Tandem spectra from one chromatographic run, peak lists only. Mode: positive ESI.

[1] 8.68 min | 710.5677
133.065 [3]
151.093 [2]
177.086 [6]
177.121 [2]
221.149 [2]
278.206 [2]
284.236 [2]
309.257 [5]
310.279 [3]
311.218 [3]
311.295 [2]
339.173 [5]
339.290 [100]
339.325 [90]
340.320 [25]
340.358 [12]
341.297 [5]
365.311 [13]
365.372 [9]
366.336 [6]
707.412 [3]
707.524 [7]
707.590 [9]
707.676 [3]
708.528 [5]

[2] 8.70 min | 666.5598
105.068 [5]
133.073 [3]
133.095 [4]
149.144 [3]
161.132 [3]
167.078 [3]
195.124 [3]
211.058 [3]
232.130 [3]
266.181 [3]
283.177 [5]
283.263 [3]
310.243 [3]
339.178 [4]
339.254 [39]
339.280 [49]
339.331 [100]
340.197 [3]
340.256 [22]
340.294 [17]
340.333 [28]
341.342 [5]
365.274 [15]
365.347 [36]
366.253 [5]
366.355 [10]
367.269 [3]
367.351 [6]
384.224 [3]
385.066 [3]
483.141 [3]
495.370 [3]
515.081 [3]
599.479 [3]
622.028 [3]
623.029 [3]

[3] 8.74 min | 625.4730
283.260 [2]
287.139 [2]
289.933 [2]
331.948 [3]
351.963 [2]
393.970 [6]
413.961 [3]
415.964 [4]
455.985 [3]
475.990 [4]
477.985 [9]
478.969 [3]
539.993 [14]
540.996 [4]
558.011 [4]
622.019 [100]
623.017 [39]

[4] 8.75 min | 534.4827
123.073 [13]
135.118 [7]
139.094 [7]
147.051 [8]
155.090 [10]
167.055 [11]
191.054 [7]
195.050 [8]
199.109 [8]
207.195 [7]
217.127 [9]
219.079 [10]
270.090 [8]
282.271 [38]
285.253 [6]
299.044 [7]
299.280 [9]
309.846 [8]
310.304 [7]
312.267 [6]
336.770 [7]
337.776 [6]
339.313 [100]
340.301 [34]
340.340 [14]
351.242 [7]
352.806 [7]
353.222 [8]
365.321 [16]
381.791 [9]
399.128 [6]
426.810 [8]
480.400 [8]
492.296 [8]
531.431 [7]
532.328 [15]

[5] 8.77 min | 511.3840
110.105 [3]
111.042 [5]
139.067 [3]
152.075 [4]
182.155 [7]
190.895 [5]
203.031 [5]
206.896 [4]
218.123 [4]
240.257 [6]
260.021 [4]
275.195 [3]
282.249 [5]
298.086 [5]
305.291 [4]
307.112 [6]
311.084 [4]
311.290 [7]
336.816 [5]
343.204 [4]
365.340 [7]
367.394 [5]
374.322 [4]
395.361 [4]
425.837 [5]
508.480 [5]
509.235 [4]
509.334 [4]
509.412 [5]
511.381 [100]

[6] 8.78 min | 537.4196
121.107 [17]
135.092 [14]
135.121 [14]
144.105 [18]
161.144 [11]
184.140 [15]
187.135 [14]
203.088 [11]
215.019 [11]
230.132 [15]
257.281 [16]
258.043 [13]
269.130 [10]
282.233 [10]
282.273 [100]
283.194 [12]
283.269 [21]
289.737 [18]
290.190 [11]
299.297 [38]
301.310 [11]
309.327 [12]
309.794 [11]
310.271 [10]
336.801 [14]
336.830 [13]
337.785 [17]
350.357 [10]
369.337 [10]
375.749 [10]
437.294 [11]
453.812 [12]
479.328 [10]
491.283 [10]
535.381 [14]

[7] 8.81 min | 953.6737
125.093 [20]
173.124 [22]
177.140 [20]
212.119 [19]
242.058 [25]
271.076 [18]
271.207 [22]
283.159 [18]
284.296 [19]
309.180 [48]
309.279 [100]
310.194 [25]
310.295 [45]
310.312 [48]
312.304 [27]
323.156 [70]
323.248 [83]
323.277 [75]
324.277 [24]
325.174 [22]
325.247 [30]
325.291 [19]
339.190 [19]
365.367 [20]
436.382 [22]
463.285 [20]
472.167 [20]
534.295 [21]
535.399 [20]
571.364 [19]
601.378 [20]
618.189 [19]
782.370 [19]
951.544 [24]
951.605 [26]
951.735 [31]

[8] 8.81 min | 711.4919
123.106 [9]
135.110 [7]
136.074 [5]
141.166 [6]
149.075 [6]
150.130 [5]
177.114 [6]
197.144 [6]
209.982 [5]
220.103 [6]
248.221 [5]
251.192 [6]
253.135 [5]
258.112 [5]
262.220 [5]
279.238 [7]
283.257 [36]
284.256 [7]
295.048 [6]
300.317 [6]
309.188 [5]
309.262 [27]
309.290 [15]
310.268 [6]
311.183 [5]
311.302 [7]
321.224 [6]
365.348 [7]
525.287 [5]
639.371 [6]
707.572 [6]
708.616 [7]
709.465 [9]
709.508 [14]
709.574 [7]
711.502 [100]

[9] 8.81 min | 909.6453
117.059 [1]
147.120 [2]
214.141 [1]
239.167 [1]
261.215 [1]
283.174 [2]
303.224 [1]
309.194 [1]
309.224 [3]
309.269 [11]
310.240 [1]
310.278 [4]
310.309 [1]
311.248 [2]
311.282 [3]
321.231 [1]
323.250 [8]
324.245 [3]
353.302 [1]
359.172 [1]
367.277 [1]
441.308 [1]
529.288 [1]
529.365 [1]
573.272 [2]
573.323 [4]
574.308 [1]
627.413 [1]
656.437 [4]
697.948 [1]
905.608 [4]
906.601 [3]
906.688 [1]
907.520 [3]
907.625 [3]
909.647 [100]

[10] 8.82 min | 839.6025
165.108 [25]
165.124 [23]
184.067 [34]
188.060 [23]
199.130 [62]
211.140 [25]
213.173 [27]
227.909 [31]
261.122 [29]
273.052 [25]
283.263 [100]
285.199 [27]
298.311 [25]
308.180 [25]
309.257 [34]
309.292 [25]
311.279 [33]
317.250 [25]
323.249 [42]
347.023 [25]
349.231 [34]
375.134 [27]
376.262 [25]
377.273 [26]
423.718 [26]
447.046 [31]
465.350 [26]
513.305 [27]
639.413 [25]
763.445 [25]
835.572 [44]
835.614 [27]
837.256 [25]
837.474 [30]
837.558 [97]
837.620 [52]

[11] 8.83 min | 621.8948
248.979 [9]
269.929 [8]
287.934 [6]
287.955 [6]
289.937 [12]
290.915 [7]
291.931 [7]
311.942 [6]
331.938 [15]
333.944 [10]
351.955 [10]
353.948 [8]
373.964 [7]
391.977 [8]
393.881 [10]
393.966 [32]
413.906 [6]
413.975 [17]
415.863 [6]
415.956 [10]
455.882 [7]
455.914 [6]
455.977 [28]
457.981 [10]
475.893 [6]
475.987 [34]
477.874 [9]
477.980 [48]
539.795 [6]
539.872 [26]
539.995 [100]
540.855 [5]
541.013 [16]
557.875 [12]
557.930 [9]
558.006 [35]

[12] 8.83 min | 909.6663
134.111 [2]
243.102 [3]
245.210 [3]
257.169 [2]
283.249 [3]
283.276 [3]
283.305 [3]
305.203 [2]
309.155 [4]
309.205 [4]
309.234 [5]
309.270 [11]
310.222 [3]
310.276 [7]
311.255 [3]
311.305 [4]
323.172 [4]
323.244 [9]
324.272 [3]
393.299 [2]
399.151 [3]
573.286 [3]
639.349 [2]
656.402 [2]
688.454 [2]
906.546 [3]
906.654 [3]
906.714 [3]
907.433 [3]
907.478 [5]
907.533 [3]
907.608 [6]
907.655 [5]
907.712 [4]
909.671 [100]

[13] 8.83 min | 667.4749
95.073 [38]
97.088 [31]
116.065 [25]
127.121 [38]
139.104 [32]
143.080 [23]
144.122 [30]
149.113 [25]
153.050 [28]
162.911 [24]
177.135 [23]
204.980 [30]
215.081 [27]
227.150 [24]
245.201 [26]
249.138 [27]
283.220 [38]
303.188 [28]
303.222 [30]
303.255 [25]
309.254 [61]
320.108 [29]
323.226 [29]
331.184 [25]
366.287 [31]
385.170 [28]
385.215 [26]
386.207 [30]
414.909 [24]
553.412 [25]
586.402 [41]
586.523 [24]
621.980 [77]
622.947 [26]
665.396 [88]
665.440 [100]

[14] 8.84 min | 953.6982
199.106 [59]
202.126 [42]
213.168 [34]
221.080 [30]
227.170 [33]
239.227 [33]
257.174 [37]
283.229 [72]
284.254 [54]
305.110 [33]
309.071 [33]
309.269 [100]
309.300 [90]
310.294 [78]
311.234 [37]
311.268 [38]
321.297 [36]
323.215 [100]
323.258 [46]
324.232 [37]
360.047 [37]
393.377 [37]
402.151 [32]
475.173 [32]
500.326 [32]
603.450 [35]
605.250 [30]
645.458 [35]
679.311 [30]
789.403 [31]
861.440 [31]
949.689 [43]
951.468 [35]
951.520 [81]
951.569 [86]
951.699 [85]

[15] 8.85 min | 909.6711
131.081 [12]
154.120 [13]
169.080 [13]
215.075 [15]
225.010 [12]
229.134 [16]
257.131 [13]
274.126 [14]
283.253 [50]
284.131 [14]
303.212 [16]
307.261 [15]
309.269 [100]
310.161 [13]
310.232 [35]
310.304 [16]
311.283 [13]
321.141 [15]
321.217 [16]
323.247 [84]
323.304 [24]
324.227 [15]
324.253 [21]
335.289 [13]
371.187 [14]
373.216 [13]
429.309 [14]
471.144 [13]
527.271 [14]
530.301 [15]
585.543 [15]
647.765 [14]
656.426 [13]
905.599 [17]
906.602 [16]
907.620 [79]

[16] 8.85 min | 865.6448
99.046 [2]
133.087 [2]
133.113 [2]
137.045 [3]
137.134 [2]
169.124 [3]
205.120 [2]
269.240 [2]
287.170 [2]
289.191 [2]
301.123 [2]
309.121 [2]
309.203 [5]
309.280 [10]
310.249 [3]
311.286 [3]
321.274 [3]
321.941 [2]
323.204 [3]
323.248 [8]
323.292 [5]
324.246 [3]
325.277 [2]
335.145 [2]
384.148 [2]
702.953 [2]
861.664 [3]
862.506 [3]
863.297 [2]
863.427 [3]
863.496 [3]
863.627 [4]
863.733 [3]
865.639 [100]

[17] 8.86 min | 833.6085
130.068 [20]
132.074 [20]
133.078 [19]
149.090 [21]
157.083 [26]
157.119 [36]
171.059 [21]
183.134 [19]
194.108 [22]
203.177 [22]
209.108 [23]
227.192 [22]
228.205 [31]
233.142 [22]
253.210 [38]
266.239 [28]
277.209 [25]
283.262 [100]
292.073 [25]
305.243 [34]
307.254 [44]
309.281 [84]
311.299 [41]
321.170 [22]
323.260 [38]
353.356 [46]
354.337 [58]
355.334 [39]
367.397 [19]
453.347 [30]
459.243 [19]
539.377 [25]
593.286 [19]
634.567 [40]
829.592 [24]
831.561 [60]

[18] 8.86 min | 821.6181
105.051 [18]
149.132 [16]
153.044 [19]
169.017 [17]
200.105 [20]
209.152 [17]
213.095 [18]
213.150 [35]
216.162 [16]
241.103 [18]
243.119 [17]
257.171 [21]
262.183 [19]
268.982 [16]
283.181 [16]
283.252 [37]
285.015 [16]
290.207 [18]
309.198 [25]
309.232 [34]
309.273 [100]
310.273 [53]
311.304 [28]
316.208 [18]
321.250 [24]
323.260 [80]
341.344 [16]
360.089 [16]
542.309 [17]
568.396 [19]
569.441 [19]
817.587 [29]
818.576 [37]
818.681 [22]
819.402 [27]
819.568 [35]

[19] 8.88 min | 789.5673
108.087 [46]
157.076 [49]
184.078 [56]
190.876 [56]
199.132 [42]
214.115 [37]
223.146 [41]
226.153 [40]
227.227 [39]
229.122 [35]
235.174 [50]
283.204 [54]
283.275 [83]
284.189 [47]
284.268 [96]
309.247 [39]
309.289 [100]
310.253 [34]
311.305 [56]
312.209 [37]
319.251 [35]
321.272 [40]
323.189 [61]
323.258 [44]
323.282 [60]
353.280 [43]
353.369 [35]
354.370 [64]
459.267 [51]
481.379 [38]
562.533 [38]
785.345 [49]
786.612 [52]
787.510 [44]
787.553 [49]
787.610 [62]

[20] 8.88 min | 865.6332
97.100 [3]
171.060 [4]
176.088 [3]
215.084 [4]
216.135 [3]
227.132 [5]
242.038 [3]
257.108 [7]
257.176 [12]
259.029 [4]
259.111 [5]
279.207 [3]
283.174 [3]
283.259 [4]
309.195 [4]
309.259 [14]
309.285 [18]
310.260 [3]
310.288 [7]
323.250 [9]
324.268 [4]
439.261 [3]
470.343 [3]
474.288 [3]
490.216 [3]
508.205 [3]
527.297 [3]
612.428 [5]
613.398 [6]
772.643 [3]
810.514 [4]
862.553 [5]
863.525 [15]
863.578 [7]
863.653 [6]
865.637 [100]

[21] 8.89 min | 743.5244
133.079 [10]
135.110 [4]
137.038 [3]
137.130 [3]
177.091 [3]
199.126 [3]
205.135 [2]
209.123 [3]
225.036 [3]
235.147 [3]
251.132 [3]
262.231 [3]
271.108 [3]
275.189 [3]
283.210 [3]
283.256 [14]
301.057 [4]
302.291 [2]
309.271 [7]
311.291 [12]
311.327 [6]
323.266 [4]
353.333 [100]
354.261 [4]
354.336 [33]
356.337 [3]
379.143 [3]
595.435 [4]
739.536 [3]
740.469 [4]
740.533 [5]
740.580 [3]
741.376 [3]
741.513 [20]
741.608 [8]
743.535 [27]

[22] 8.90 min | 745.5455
109.088 [3]
137.044 [3]
157.128 [8]
173.105 [3]
227.205 [3]
261.030 [3]
279.226 [3]
283.206 [5]
283.258 [10]
284.274 [4]
300.072 [3]
309.299 [3]
310.283 [3]
311.293 [3]
311.312 [3]
312.331 [3]
323.270 [6]
352.220 [3]
353.247 [3]
353.354 [4]
354.248 [4]
354.361 [7]
355.212 [4]
379.351 [3]
389.186 [4]
423.166 [3]
425.099 [3]
555.400 [3]
693.330 [3]
708.475 [3]
742.278 [3]
742.385 [5]
742.524 [6]
743.527 [7]
743.605 [8]
745.545 [100]

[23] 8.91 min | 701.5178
107.971 [2]
125.010 [2]
137.089 [2]
161.085 [3]
190.120 [2]
193.183 [2]
199.104 [4]
227.127 [3]
231.088 [3]
283.229 [3]
283.285 [2]
309.267 [4]
311.274 [6]
311.304 [12]
312.282 [5]
317.254 [2]
353.332 [6]
354.283 [4]
354.307 [6]
354.338 [4]
354.363 [5]
355.326 [4]
366.349 [2]
375.170 [3]
395.976 [2]
437.147 [3]
474.211 [2]
534.374 [2]
545.540 [2]
575.298 [2]
698.397 [4]
698.435 [6]
698.501 [3]
699.198 [6]
699.437 [100]
699.507 [62]

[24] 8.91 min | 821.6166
109.089 [3]
133.060 [3]
133.088 [4]
137.038 [4]
159.089 [3]
185.125 [3]
193.025 [3]
199.119 [4]
225.174 [3]
229.167 [3]
237.146 [3]
241.114 [4]
263.093 [3]
272.153 [3]
283.254 [3]
297.244 [3]
309.189 [5]
309.275 [14]
310.308 [4]
313.165 [3]
321.252 [3]
323.307 [5]
347.084 [3]
365.344 [4]
425.372 [3]
499.274 [4]
569.389 [4]
591.677 [3]
817.581 [3]
818.560 [3]
818.609 [3]
819.479 [3]
819.522 [4]
819.578 [9]
819.666 [6]
821.617 [100]

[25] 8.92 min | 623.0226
247.955 [7]
269.956 [8]
289.891 [9]
289.960 [12]
311.965 [9]
331.973 [14]
351.979 [17]
352.961 [7]
353.991 [8]
393.907 [12]
393.991 [22]
413.991 [12]
415.904 [14]
415.982 [16]
455.849 [9]
455.930 [9]
456.014 [14]
456.037 [14]
457.987 [9]
458.016 [11]
475.908 [11]
475.945 [10]
476.005 [30]
477.868 [16]
477.886 [16]
478.019 [49]
478.970 [7]
539.911 [50]
539.957 [42]
540.042 [100]
540.907 [7]
541.039 [19]
557.848 [12]
557.922 [14]
557.961 [18]
558.049 [36]

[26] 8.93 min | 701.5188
118.087 [8]
131.098 [8]
133.095 [14]
141.114 [8]
157.145 [9]
164.935 [10]
173.115 [7]
198.121 [8]
283.289 [18]
284.243 [9]
305.246 [17]
309.213 [8]
309.286 [9]
311.302 [24]
312.302 [19]
323.258 [11]
323.282 [8]
340.337 [9]
379.359 [14]
393.277 [8]
400.958 [8]
501.325 [8]
545.046 [8]
581.427 [10]
605.441 [8]
697.520 [9]
698.350 [10]
698.446 [15]
698.502 [52]
698.566 [8]
699.251 [8]
699.341 [14]
699.391 [19]
699.471 [14]
699.528 [46]
701.524 [100]

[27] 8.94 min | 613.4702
98.987 [13]
133.119 [15]
141.121 [17]
146.051 [16]
153.116 [16]
164.922 [17]
166.117 [17]
178.005 [14]
181.103 [16]
188.051 [15]
188.068 [17]
191.103 [15]
199.139 [14]
205.013 [14]
211.087 [15]
226.202 [14]
230.124 [15]
231.041 [17]
241.144 [13]
264.015 [15]
279.214 [14]
280.236 [15]
283.234 [16]
287.125 [21]
287.160 [22]
292.225 [16]
309.247 [23]
311.238 [30]
311.284 [33]
327.370 [14]
354.326 [18]
411.342 [15]
441.294 [20]
595.200 [14]
611.362 [27]
611.414 [100]

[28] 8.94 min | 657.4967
95.082 [4]
127.140 [3]
146.055 [2]
173.142 [2]
245.048 [2]
247.226 [3]
256.203 [2]
271.210 [2]
309.260 [3]
310.274 [2]
323.254 [4]
355.214 [2]
411.342 [5]
489.329 [2]
654.430 [8]
655.443 [100]

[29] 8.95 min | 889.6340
121.088 [8]
127.124 [10]
151.101 [7]
151.129 [8]
169.121 [11]
171.132 [25]
183.143 [7]
216.072 [13]
238.160 [7]
283.248 [100]
284.241 [21]
284.261 [20]
295.198 [8]
301.188 [8]
309.266 [25]
310.266 [13]
311.285 [8]
319.196 [7]
323.238 [26]
324.227 [9]
331.148 [10]
337.222 [8]
339.233 [9]
367.264 [7]
370.156 [8]
634.561 [8]
635.536 [8]
693.534 [7]
718.591 [9]
723.368 [8]
749.504 [10]
851.961 [9]
885.585 [19]
886.442 [7]
886.551 [10]
887.556 [20]

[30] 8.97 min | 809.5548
100.044 [33]
133.086 [33]
137.093 [25]
181.155 [27]
183.095 [34]
185.125 [35]
195.135 [31]
201.048 [26]
231.219 [29]
240.177 [27]
245.190 [28]
246.854 [30]
257.126 [26]
278.236 [32]
283.261 [43]
295.049 [25]
307.222 [27]
309.281 [92]
311.280 [48]
312.283 [29]
315.319 [30]
321.242 [35]
341.195 [39]
352.163 [26]
369.352 [31]
503.297 [35]
569.283 [28]
612.418 [28]
645.596 [26]
652.637 [31]
805.544 [48]
806.477 [61]
806.719 [40]
807.533 [61]
807.577 [100]

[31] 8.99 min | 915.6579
97.111 [13]
98.080 [12]
135.126 [12]
161.088 [11]
171.145 [99]
172.125 [26]
172.149 [37]
217.181 [10]
227.227 [12]
283.275 [16]
292.237 [12]
303.263 [14]
309.177 [15]
309.236 [42]
309.292 [100]
310.202 [11]
310.250 [18]
310.295 [90]
310.662 [10]
311.227 [15]
311.306 [17]
321.258 [16]
323.099 [10]
323.233 [14]
323.270 [35]
323.308 [10]
325.169 [10]
325.298 [10]
365.240 [11]
911.281 [14]
911.682 [14]
911.746 [13]
911.818 [11]
912.698 [16]
913.453 [15]
913.675 [31]

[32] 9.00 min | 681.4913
125.081 [3]
142.931 [4]
142.953 [5]
150.074 [4]
164.901 [3]
165.161 [3]
174.117 [3]
197.107 [3]
206.149 [3]
214.103 [3]
220.218 [3]
241.058 [3]
259.077 [5]
290.145 [3]
309.277 [9]
309.315 [8]
309.373 [4]
311.285 [18]
311.337 [8]
339.278 [4]
367.257 [5]
367.355 [4]
407.290 [4]
411.369 [4]
431.248 [5]
455.388 [3]
557.437 [4]
585.477 [5]
601.474 [4]
646.455 [3]
671.472 [3]
679.425 [4]
679.458 [7]
679.499 [5]
679.548 [8]
681.483 [100]

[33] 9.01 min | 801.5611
123.124 [10]
137.102 [10]
151.100 [9]
153.020 [9]
171.141 [86]
172.120 [9]
172.151 [18]
175.125 [11]
216.214 [9]
283.190 [13]
283.272 [100]
284.196 [17]
284.269 [57]
285.137 [11]
285.272 [11]
286.280 [15]
296.275 [13]
307.268 [9]
309.301 [17]
311.224 [15]
311.276 [15]
311.312 [29]
312.314 [13]
323.223 [11]
324.263 [10]
340.079 [10]
375.191 [10]
659.419 [11]
797.477 [10]
798.419 [10]
798.473 [11]
798.607 [18]
798.658 [16]
799.428 [13]
799.556 [19]
799.699 [10]

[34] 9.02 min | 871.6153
109.107 [8]
157.105 [8]
171.120 [36]
171.146 [67]
172.119 [22]
172.138 [29]
173.124 [7]
174.152 [9]
175.166 [9]
198.179 [9]
215.172 [8]
227.166 [8]
227.215 [13]
250.102 [7]
293.225 [10]
309.256 [57]
309.301 [100]
310.232 [31]
310.261 [33]
310.301 [93]
311.234 [13]
311.267 [8]
311.309 [19]
312.316 [8]
323.213 [16]
323.255 [17]
325.288 [9]
385.185 [8]
405.221 [8]
573.295 [7]
711.523 [8]
867.674 [14]
868.576 [15]
868.649 [11]
869.557 [8]
869.659 [18]

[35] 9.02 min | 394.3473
109.108 [28]
123.034 [18]
134.101 [100]
135.102 [28]
135.122 [24]
159.093 [22]
177.066 [25]
199.119 [18]
213.183 [16]
214.122 [23]
223.130 [22]
233.089 [18]
247.878 [20]
251.184 [19]
302.121 [17]
322.250 [25]
323.258 [18]
324.261 [19]
325.321 [22]
392.306 [19]

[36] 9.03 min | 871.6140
121.095 [1]
142.088 [1]
153.034 [1]
162.914 [1]
171.138 [9]
172.138 [3]
173.141 [1]
190.901 [1]
203.083 [1]
218.080 [1]
225.184 [1]
283.261 [2]
284.264 [1]
284.805 [1]
303.215 [1]
303.234 [1]
307.278 [1]
309.280 [13]
310.281 [8]
311.284 [2]
323.257 [3]
324.261 [2]
324.295 [1]
395.328 [1]
401.755 [1]
597.365 [1]
601.355 [1]
631.441 [1]
692.579 [1]
702.502 [1]
778.556 [1]
867.625 [1]
868.577 [1]
868.635 [2]
869.630 [1]
871.611 [100]

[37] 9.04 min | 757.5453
171.137 [2]
172.139 [1]
283.261 [3]
284.266 [2]
285.266 [2]
309.285 [1]
311.299 [1]
754.559 [1]
755.518 [1]
757.539 [100]

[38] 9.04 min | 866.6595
128.071 [2]
163.119 [2]
167.143 [2]
171.137 [100]
172.142 [11]
178.113 [4]
197.078 [2]
263.236 [2]
279.235 [3]
283.260 [5]
303.215 [3]
309.276 [88]
310.283 [16]
311.283 [4]
323.262 [8]
335.287 [2]
367.328 [2]
863.594 [4]
864.609 [5]

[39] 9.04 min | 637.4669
95.076 [2]
115.112 [2]
124.079 [2]
135.116 [3]
149.129 [2]
177.108 [3]
205.163 [2]
207.198 [2]
220.071 [1]
231.141 [2]
247.227 [2]
257.160 [2]
262.814 [2]
275.213 [2]
279.237 [2]
281.229 [2]
283.257 [4]
305.282 [2]
309.275 [8]
310.279 [5]
311.280 [4]
312.280 [2]
314.271 [1]
323.259 [3]
339.287 [1]
397.111 [2]
513.412 [5]
514.414 [2]
557.438 [7]
558.430 [2]
575.488 [2]
607.342 [2]
635.473 [2]
635.521 [3]
635.602 [2]
637.462 [100]

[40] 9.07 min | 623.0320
204.974 [3]
247.931 [3]
269.936 [4]
274.931 [4]
287.946 [4]
289.944 [6]
290.924 [4]
291.938 [5]
292.923 [4]
311.946 [4]
329.956 [5]
331.955 [10]
333.953 [3]
349.967 [5]
351.956 [9]
353.956 [4]
373.966 [4]
393.968 [22]
395.970 [4]
411.978 [3]
413.978 [13]
414.965 [3]
415.972 [16]
455.988 [23]
457.987 [6]
475.995 [22]
477.989 [39]
478.990 [3]
540.006 [100]
541.004 [13]
558.017 [37]
559.016 [3]
623.031 [84]

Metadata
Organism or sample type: Actinomycetes
Project: T ISH SEVEN STRAIN MODELLING
